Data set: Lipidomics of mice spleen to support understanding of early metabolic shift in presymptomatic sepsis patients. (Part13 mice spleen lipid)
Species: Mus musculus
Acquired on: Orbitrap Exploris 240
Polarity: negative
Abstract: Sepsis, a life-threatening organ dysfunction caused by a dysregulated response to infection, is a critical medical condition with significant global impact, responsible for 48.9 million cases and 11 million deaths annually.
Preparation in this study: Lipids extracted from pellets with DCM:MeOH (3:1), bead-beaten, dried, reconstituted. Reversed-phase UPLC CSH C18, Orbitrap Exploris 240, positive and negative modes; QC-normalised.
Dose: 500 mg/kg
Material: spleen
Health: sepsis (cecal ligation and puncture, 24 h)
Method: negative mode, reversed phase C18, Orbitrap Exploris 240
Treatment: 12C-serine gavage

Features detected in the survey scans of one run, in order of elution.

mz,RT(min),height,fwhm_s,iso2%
768.188,6.35,5.1e5,9,-
773.069,6.35,5.1e5,8,-
894.547,6.35,4.9e5,7,-
932.137,6.35,4.8e5,5,-
875.146,6.35,4.5e5,3,-
870.046,6.35,4.1e5,3,-
956.517,6.35,3.9e5,6,-
807.100,6.35,3.4e5,5,-
903.211,6.35,3.3e5,5,-
806.043,6.35,3.1e5,5,-
899.153,6.35,3.0e5,5,-
789.146,6.35,2.9e5,3,-
942.022,6.36,9.1e5,10,-
1009.131,6.36,7.1e5,9,-
929.132,6.36,5.9e5,8,-
868.048,6.36,3.3e5,4,-
944.020,6.38,1.1e6,10,-
855.133,6.38,9.1e5,9,38
1030.048,6.38,7.6e5,7,-
881.154,6.38,5.4e5,6,-
745.117,6.38,4.1e5,5,-
933.126,6.39,1.8e6,10,62
853.134,6.39,7.6e5,9,-
946.018,6.39,6.1e5,10,-
1007.148,6.39,5.4e5,9,-
880.154,6.39,5.3e5,7,-
1019.022,6.39,2.6e5,6,-
962.076,6.40,1.3e6,10,56
967.171,6.40,6.4e5,15,80
1020.019,6.40,4.7e5,7,59
713.146,6.40,3.8e5,6,43
1095.037,6.40,2.7e5,6,35
952.051,6.41,1.7e6,10,95
978.131,6.41,6.2e5,9,-
1028.049,6.41,5.7e5,7,-
1031.048,6.41,4.0e5,7,-
992.049,6.41,3.5e5,8,-
1102.068,6.41,3.1e5,6,-
206.973,6.42,1.3e6,8,-
878.129,6.42,5.5e5,12,-
